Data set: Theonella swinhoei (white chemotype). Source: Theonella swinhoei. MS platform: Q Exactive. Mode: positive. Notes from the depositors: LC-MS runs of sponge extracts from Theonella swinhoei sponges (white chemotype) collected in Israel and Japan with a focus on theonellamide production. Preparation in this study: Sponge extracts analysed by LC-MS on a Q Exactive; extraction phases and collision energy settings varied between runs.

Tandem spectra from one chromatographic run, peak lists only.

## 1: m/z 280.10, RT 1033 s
90.9482:4 118.9428:17 136.9532:17 149.0233:83 150.0266:9 158.9739:8 160.9894:49 176.9847:13 179.0000:100 180.0025:7

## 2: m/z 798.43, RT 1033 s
167.0341:34 173.0599:100 175.0757:25 177.1125:31 239.1269:42 241.1429:29 251.1072:90 255.1380:37 279.1016:37 413.1948:26

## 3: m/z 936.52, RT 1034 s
195.0806:15 197.0963:26 215.1067:20 241.0862:23 241.1222:17 243.1015:100 257.1165:17 285.1119:49 287.1274:71 393.1899:18

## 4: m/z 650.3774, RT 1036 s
105.0339:26 113.0600:100 114.0634:6 133.0860:29 173.0597:14 175.0756:8 179.1066:8 197.1173:10 239.1274:8 241.1429:8

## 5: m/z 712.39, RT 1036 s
159.0441:74 173.0598:92 175.0756:35 177.1124:39 241.1430:35 251.1075:100 255.1376:45 279.1006:45 323.1635:35 413.1950:44

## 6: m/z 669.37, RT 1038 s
167.0704:60 173.0598:100 175.0757:55 177.1123:58 179.1066:39 239.1268:54 255.1381:64 323.1631:56 359.0284:45 413.1955:56

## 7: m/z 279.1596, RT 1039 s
57.0707:16 90.9482:8 118.9429:37 136.9532:39 149.0233:100 150.0266:9 158.9739:11 160.9895:44 176.9848:15 179.0001:85

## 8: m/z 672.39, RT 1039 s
167.0705:4 173.0598:10 175.0754:4 177.1123:5 197.1174:5 227.2005:100 228.2038:16 239.1277:5 241.1424:4 367.2123:5

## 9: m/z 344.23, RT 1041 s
89.0603:12 98.9846:100 113.0601:4 133.0860:9 174.9922:38 176.9890:8 251.0000:5

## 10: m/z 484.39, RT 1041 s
105.0339:28 113.0601:100 114.0633:7 133.0860:32 167.0704:6 173.0595:11 175.0754:6 177.1122:6 227.2004:18 243.1013:6

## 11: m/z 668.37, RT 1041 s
159.0441:68 173.0598:53 177.1126:34 251.1070:100 255.1381:27 279.1013:44 293.1387:29 323.1636:41 395.1838:28 413.1954:34

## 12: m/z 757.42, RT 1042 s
167.0704:28 173.0599:100 175.0757:39 177.1123:34 179.1067:26 197.1174:31 239.1278:36 241.1431:45 255.1381:39 285.1115:26

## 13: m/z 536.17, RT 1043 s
113.0601:100 114.0634:8 133.0861:24 167.0552:5 167.0701:8 173.0597:8 177.1127:5 243.1014:6 299.0616:23 300.0619:6

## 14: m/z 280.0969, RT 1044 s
57.0707:15 90.9482:10 118.9429:49 136.9532:47 149.0233:88 150.0266:9 158.9739:9 160.9895:50 176.9847:13 179.0001:100

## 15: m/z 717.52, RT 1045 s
167.0703:4 173.0598:10 175.0755:5 177.1122:5 227.2005:100 228.2039:20 239.1273:5 241.1417:7 243.1005:4 367.2114:16

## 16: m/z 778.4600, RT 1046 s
167.0700:18 173.0597:35 177.1130:20 239.1267:26 241.1413:18 277.1800:41 305.1763:19 323.1853:24 367.2112:100 368.2161:21

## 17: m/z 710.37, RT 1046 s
159.0442:31 167.0707:34 173.0599:100 175.0757:32 177.1124:33 239.1277:44 241.1427:28 251.1078:44 255.1381:34 413.1949:29

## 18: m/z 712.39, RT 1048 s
167.0706:28 173.0598:100 175.0757:34 177.1123:28 179.1067:24 197.1173:27 239.1275:39 241.1427:33 255.1381:32 413.1948:27

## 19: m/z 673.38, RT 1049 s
173.0598:13 175.0756:6 177.1124:7 227.2005:100 228.2038:18 239.1275:7 241.1421:6 249.1851:7 277.1801:7 367.2115:21

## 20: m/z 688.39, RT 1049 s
167.0705:11 173.0598:23 239.1277:13 249.1849:23 259.1693:12 277.1800:32 295.1910:17 305.1754:11 323.1858:23 367.2114:100

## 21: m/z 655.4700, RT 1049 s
167.0705:16 173.0598:28 175.0756:22 177.1124:14 179.1066:12 197.1175:12 227.2005:100 228.2039:16 239.1280:15 241.1426:12

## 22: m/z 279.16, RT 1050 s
90.9482:5 118.9427:14 136.9531:19 149.0232:98 150.0265:9 158.9738:9 160.9894:50 176.9845:16 179.0000:100 180.0023:7

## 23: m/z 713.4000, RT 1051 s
167.0706:37 169.1010:26 173.0598:100 175.0757:45 177.1123:37 179.1067:28 197.1173:33 239.1275:39 241.1430:42 255.1382:38

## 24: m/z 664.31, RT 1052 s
165.0911:38 167.0705:40 173.0598:100 175.0755:45 177.1123:39 179.1066:30 197.1172:32 239.1274:40 241.1425:28 251.1078:31

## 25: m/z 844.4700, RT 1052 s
175.0757:49 177.1123:42 179.1067:45 197.1173:62 211.1484:36 217.0860:56 239.1276:55 241.1433:100 255.1381:65 285.1119:40

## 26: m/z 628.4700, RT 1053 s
133.0860:85 167.0705:21 173.0598:60 175.0756:24 177.1122:23 179.1066:21 197.1173:24 227.2005:100 239.1277:23 241.1427:20

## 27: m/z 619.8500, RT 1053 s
133.0860:100 151.1117:19 167.0705:26 173.0598:69 175.0756:26 177.1120:27 179.1066:25 197.1168:25 239.1271:26 241.1428:19

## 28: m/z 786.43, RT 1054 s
113.0602:100 114.0634:6 133.0862:29 167.0708:6 173.0600:15 175.0757:26 177.1124:7 219.1017:12 225.1115:10 241.1434:6

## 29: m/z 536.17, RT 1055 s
113.0601:100 114.0634:7 133.0861:27 167.0552:8 167.0700:9 173.0597:11 251.1076:8 299.0615:32 300.0623:9 344.9760:7

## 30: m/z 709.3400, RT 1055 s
165.0910:56 167.0703:16 173.0597:100 174.0630:12 175.0755:18 177.1126:18 197.1171:12 217.0858:16 239.1273:32 241.1420:11

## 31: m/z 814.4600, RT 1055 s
173.0599:100 175.0757:31 177.1123:38 197.1173:23 239.1277:28 241.1425:27 255.1384:26 301.1440:27 345.1690:23 427.2112:25

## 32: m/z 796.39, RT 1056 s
165.0912:51 173.0600:49 177.1123:23 239.1277:23 517.3033:29 535.3156:30 608.3298:35 732.4187:26 762.4290:100 763.4321:63

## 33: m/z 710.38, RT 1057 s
165.0911:32 167.0706:14 173.0598:100 175.0758:12 177.1122:13 197.1172:12 217.0858:16 239.1272:31 241.1429:13 255.1381:13

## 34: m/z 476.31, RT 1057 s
105.0339:25 113.0601:100 114.0634:6 121.0650:5 133.0860:45 173.0597:11 175.0753:10 177.1124:9 197.1172:7 243.1015:7

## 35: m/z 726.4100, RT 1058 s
105.0340:26 113.0601:100 114.0633:7 133.0861:31 153.0910:5 167.0705:6 173.0598:23 175.0757:7 177.1122:6 179.1066:4

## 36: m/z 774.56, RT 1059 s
167.0707:39 173.0599:87 175.0758:36 177.1124:44 239.1278:32 536.4164:37 580.4424:41 624.4686:36 756.5473:53 774.5577:100

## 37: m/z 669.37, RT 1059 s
167.0706:47 173.0600:100 175.0758:48 177.1123:41 179.1067:31 197.1174:38 239.1279:42 241.1428:37 255.1384:31 413.1956:34

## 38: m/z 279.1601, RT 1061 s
57.0707:17 90.9483:7 118.9429:33 136.9533:38 149.0234:100 150.0266:10 158.9740:9 160.9895:41 176.9846:14 179.0001:82

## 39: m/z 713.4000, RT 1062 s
167.0706:19 173.0598:100 175.0757:21 177.1123:17 179.1066:18 197.1173:23 217.0859:17 239.1275:22 241.1432:34 255.1381:18

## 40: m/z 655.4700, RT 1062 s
167.0705:12 173.0597:25 175.0756:18 177.1123:13 179.1066:9 197.1173:10 227.2004:100 228.2039:16 239.1276:10 241.1420:9

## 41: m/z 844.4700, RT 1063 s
175.0756:59 177.1123:49 179.1067:36 197.1173:39 211.1485:42 239.1276:59 241.1432:63 255.1380:84 341.1750:96 413.1956:100

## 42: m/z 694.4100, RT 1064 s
105.0339:24 113.0600:100 114.0631:6 133.0860:28 173.0597:24 175.0754:9 179.1064:6 197.1169:7 239.1272:8 241.1429:7

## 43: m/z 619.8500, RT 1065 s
133.0860:100 151.1117:18 165.0911:36 167.0705:31 173.0598:78 175.0755:36 177.1122:24 179.1066:19 197.1171:20 239.1273:27

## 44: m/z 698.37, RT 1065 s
167.0705:13 173.0598:30 175.0755:26 177.1123:13 179.1066:11 197.1173:13 219.1014:12 227.2004:100 228.2038:10 241.1427:15

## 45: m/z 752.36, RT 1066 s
165.0910:100 167.0705:29 173.0597:88 175.0755:29 177.1122:34 179.1066:20 209.1171:19 217.0859:20 239.1273:34 277.0856:20

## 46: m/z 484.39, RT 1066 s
105.0339:27 113.0600:100 114.0633:7 133.0860:41 167.0703:8 173.0593:12 175.0754:7 177.1121:8 227.2004:36 228.2038:7

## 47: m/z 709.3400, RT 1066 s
165.0910:80 167.0705:27 173.0597:100 175.0756:28 177.1128:31 179.1065:19 209.1171:18 217.0858:29 239.1274:64 241.1425:17

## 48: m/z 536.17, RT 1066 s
113.0601:100 133.0860:29 167.0554:10 167.0702:10 173.0597:12 175.0755:7 177.1122:7 299.0615:41 300.0619:11 344.9761:8

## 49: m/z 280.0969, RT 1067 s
57.0707:16 90.9482:9 118.9428:45 136.9532:42 149.0233:100 150.0266:10 158.9739:8 160.9894:42 176.9847:12 179.0000:96

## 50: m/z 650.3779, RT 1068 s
105.0339:28 113.0600:100 114.0633:6 133.0860:30 173.0597:23 175.0753:11 179.1065:6 197.1172:7 239.1270:7 241.1428:6

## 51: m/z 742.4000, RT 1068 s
105.0339:22 113.0600:100 114.0632:6 133.0860:27 167.0703:5 173.0597:11 175.0754:13 177.1121:5 219.1013:5 227.2004:9

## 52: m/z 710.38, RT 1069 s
165.0911:27 173.0597:100 175.0755:16 177.1126:16 197.1170:21 217.0857:20 239.1272:27 241.1431:34 255.1384:16 413.1950:19

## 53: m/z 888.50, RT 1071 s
133.0861:100 167.0702:19 169.1011:18 173.0598:54 175.0756:28 177.1121:21 197.1170:17 239.1273:25 241.1424:21 255.1381:30

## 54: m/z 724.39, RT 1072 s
153.0911:13 167.0707:24 169.1010:14 173.0599:100 175.0758:20 177.1123:23 179.1067:14 197.1174:14 239.1279:18 241.1422:14

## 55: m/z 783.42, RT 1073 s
167.0706:46 169.1010:30 173.0599:100 175.0757:47 177.1123:54 179.1066:39 197.1173:42 239.1277:57 241.1431:54 341.1754:30

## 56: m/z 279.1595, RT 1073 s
57.0707:17 90.9482:7 118.9428:41 136.9532:36 149.0233:100 150.0266:10 158.9739:10 160.9894:39 176.9848:16 179.0000:89

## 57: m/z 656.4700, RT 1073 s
167.0704:15 169.1014:9 173.0598:24 175.0756:22 177.1125:13 197.1172:8 227.2004:100 228.2039:14 239.1275:9 241.1432:7

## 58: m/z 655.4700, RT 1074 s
167.0704:12 173.0597:25 175.0755:22 177.1123:11 179.1064:8 197.1173:9 227.2004:100 228.2038:16 239.1275:10 241.1423:9

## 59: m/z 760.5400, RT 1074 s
167.0706:9 173.0599:17 175.0757:11 177.1123:10 227.2007:100 228.2040:16 239.1278:8 241.1428:9 243.1015:9 367.2124:8

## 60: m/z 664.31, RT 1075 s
165.0910:63 167.0704:32 173.0598:100 175.0755:40 177.1122:29 179.1066:21 197.1171:21 217.0861:19 239.1270:43 241.1424:19

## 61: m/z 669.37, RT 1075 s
151.1117:16 167.0703:26 173.0598:100 175.0757:25 177.1122:19 179.1067:21 197.1172:27 239.1275:25 241.1430:32 255.1381:17

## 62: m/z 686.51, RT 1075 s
167.0706:47 173.0599:100 175.0757:46 177.1123:42 179.1068:33 197.1174:32 239.1279:41 448.3633:30 668.4946:59 686.5051:86

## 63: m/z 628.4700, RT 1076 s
133.0860:50 167.0704:14 173.0598:44 175.0755:33 177.1124:13 179.1066:11 227.2005:100 228.2039:17 239.1276:14 241.1424:11

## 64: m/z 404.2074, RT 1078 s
69.0342:16 89.0603:5 93.0704:8 105.0703:100 106.0736:9 111.0444:6 113.0600:6 121.0650:54 122.0684:5 129.0548:9

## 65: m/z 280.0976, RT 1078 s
57.0707:16 90.9482:9 118.9428:49 136.9532:41 149.0233:92 150.0266:9 158.9739:8 160.9894:45 176.9847:14 179.0001:100

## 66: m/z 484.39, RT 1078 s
105.0339:28 113.0600:100 114.0633:8 133.0860:44 167.0704:9 173.0592:14 175.0753:8 177.1124:9 227.2004:46 228.2038:11

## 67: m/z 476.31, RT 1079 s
105.0339:27 113.0600:100 114.0633:6 133.0860:50 167.0703:7 173.0595:12 175.0754:12 177.1122:10 179.1063:6 197.1173:11

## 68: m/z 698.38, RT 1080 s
167.0706:11 173.0599:23 175.0756:19 177.1123:10 179.1067:9 197.1174:11 227.2006:100 228.2039:11 239.1280:10 241.1429:13

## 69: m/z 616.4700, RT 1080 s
133.0861:100 167.0705:43 173.0597:78 175.0755:32 177.1122:26 179.1066:20 197.1172:18 227.2005:63 239.1274:24 285.1117:18

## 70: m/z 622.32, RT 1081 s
133.0860:85 165.0910:23 167.0704:27 173.0598:100 175.0755:34 177.1127:21 179.1065:17 197.1171:18 239.1273:27 241.1423:17

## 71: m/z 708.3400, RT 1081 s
165.0911:83 167.0707:39 169.1014:20 173.0599:100 175.0756:34 177.1124:38 179.1067:23 197.1174:23 239.1275:34 241.1424:21

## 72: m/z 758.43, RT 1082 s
173.0598:16 175.0756:10 177.1123:7 197.1174:6 227.2005:100 239.1277:7 241.1432:8 255.1380:9 341.1748:11 413.1954:8

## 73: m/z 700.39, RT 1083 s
167.0706:11 169.1009:7 173.0599:20 175.0756:16 177.1123:10 179.1066:7 227.2005:100 228.2038:16 239.1276:8 241.1435:7

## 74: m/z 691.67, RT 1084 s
167.0705:49 169.1009:29 173.0598:100 175.0756:41 177.1123:39 179.1066:33 197.1172:33 239.1275:40 241.1424:31 367.2121:49

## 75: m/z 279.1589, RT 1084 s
57.0707:15 90.9482:8 118.9428:53 136.9532:38 149.0233:87 150.0266:8 158.9739:9 160.9895:47 176.9846:13 179.0001:100

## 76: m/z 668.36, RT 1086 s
167.0703:33 173.0598:100 175.0755:37 177.1122:30 179.1065:30 197.1172:43 217.0858:23 239.1274:35 241.1428:48 255.1378:30

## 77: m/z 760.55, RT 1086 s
167.0705:10 173.0598:21 175.0756:13 177.1123:11 197.1173:9 227.2005:100 228.2038:15 239.1277:9 241.1429:10 367.2120:9

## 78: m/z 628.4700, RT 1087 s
133.0860:40 167.0704:12 173.0597:30 175.0755:20 177.1122:10 197.1173:10 227.2005:100 228.2038:17 239.1277:9 241.1428:9

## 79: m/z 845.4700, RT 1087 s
175.0756:36 177.1125:22 199.0756:26 209.1328:67 237.1279:28 239.1281:25 241.1429:30 255.1380:100 256.1414:21 327.1593:23

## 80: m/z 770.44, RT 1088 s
113.0601:100 114.0632:7 133.0860:29 153.0910:5 167.0706:6 173.0598:26 175.0756:6 177.1122:6 179.1065:4 239.1279:4

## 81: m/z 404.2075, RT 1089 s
69.0342:17 93.0704:8 105.0703:100 106.0736:9 111.0444:6 113.0600:9 121.0650:54 122.0683:5 129.0548:9 147.0651:5

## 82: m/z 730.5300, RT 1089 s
167.0707:40 173.0599:71 175.0756:35 177.1122:37 239.1275:32 492.3895:33 536.4160:33 580.4424:30 712.5206:58 730.5312:100

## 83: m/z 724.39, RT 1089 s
167.0708:20 169.1014:11 173.0600:100 174.0633:12 175.0758:15 177.1123:17 179.1068:11 197.1175:11 239.1279:16 247.1120:12

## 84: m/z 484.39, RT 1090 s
105.0340:25 113.0601:71 114.0634:5 133.0861:43 167.0704:6 173.0595:14 175.0754:8 177.1125:8 227.2006:100 228.2039:20

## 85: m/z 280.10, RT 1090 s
118.9428:17 136.9532:16 149.0234:67 150.0266:7 158.9740:6 160.9895:42 176.9846:9 177.0047:4 179.0001:100 180.0025:7

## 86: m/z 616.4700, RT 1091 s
133.0860:100 167.0703:34 173.0597:70 175.0755:28 177.1122:25 179.1066:21 197.1170:21 227.2003:59 239.1273:20 241.1424:17

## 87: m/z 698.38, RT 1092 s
167.0706:10 173.0598:19 175.0756:13 179.1066:8 197.0964:8 197.1173:9 227.2005:100 228.2038:11 239.1278:9 241.1437:10

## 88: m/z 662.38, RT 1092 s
165.0911:38 167.0705:30 169.1013:18 173.0598:100 175.0756:33 177.1123:27 179.1065:21 197.1172:22 239.1275:25 241.1418:17

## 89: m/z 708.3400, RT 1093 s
165.0912:57 167.0707:38 173.0600:100 175.0758:34 177.1124:34 179.1067:25 197.1176:24 239.1286:33 241.1423:22 367.2130:21

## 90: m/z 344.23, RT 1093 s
89.0602:13 98.9846:100 113.0600:3 133.0860:10 174.9921:37 176.9889:8 250.9998:5

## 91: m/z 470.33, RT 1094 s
105.0339:33 113.0600:76 114.0632:6 133.0860:26 171.1379:100 172.1412:12 173.0596:26 175.0753:11 197.1173:9 241.1429:6

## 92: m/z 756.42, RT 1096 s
167.0703:36 173.0598:100 175.0755:69 177.1122:41 211.1483:37 239.1275:48 241.1428:43 255.1379:96 301.1438:42 413.1952:36

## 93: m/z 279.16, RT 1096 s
118.9428:12 136.9532:11 149.0233:100 150.0266:10 158.9738:9 160.9895:30 176.9846:14 177.0048:4 179.0001:77 180.0024:5

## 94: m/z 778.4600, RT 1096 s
167.0708:21 173.0600:46 175.0757:22 177.1124:22 239.1280:23 241.1427:21 277.1802:49 323.1865:30 367.2118:100 368.2152:24

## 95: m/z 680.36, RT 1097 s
167.0706:18 173.0598:100 174.0631:12 175.0757:15 177.1123:15 179.1066:11 197.1173:10 239.1276:13 247.1117:14 293.1140:10

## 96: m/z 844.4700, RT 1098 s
175.0755:95 177.1124:29 209.1327:39 219.1013:63 237.1281:27 239.1270:76 241.1429:39 255.1379:100 301.1435:37 345.1693:34

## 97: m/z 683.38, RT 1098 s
105.0339:26 113.0601:100 114.0633:7 133.0860:26 167.0704:6 173.0598:15 175.0756:7 177.1121:5 179.1065:4 239.1273:4

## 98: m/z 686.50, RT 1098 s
167.0703:58 173.0597:100 175.0758:50 177.1128:50 179.1066:37 239.1271:35 241.1424:32 492.3896:35 668.4942:78 686.5031:87

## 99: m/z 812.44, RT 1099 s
173.0599:100 174.0632:12 175.0758:11 177.1123:14 197.1174:8 217.0860:11 239.1277:11 241.1423:8 247.1120:11 337.1430:12

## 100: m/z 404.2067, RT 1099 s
69.0343:17 93.0704:7 105.0703:100 106.0735:9 111.0444:6 113.0601:7 121.0651:54 122.0683:5 129.0548:8 147.0652:5
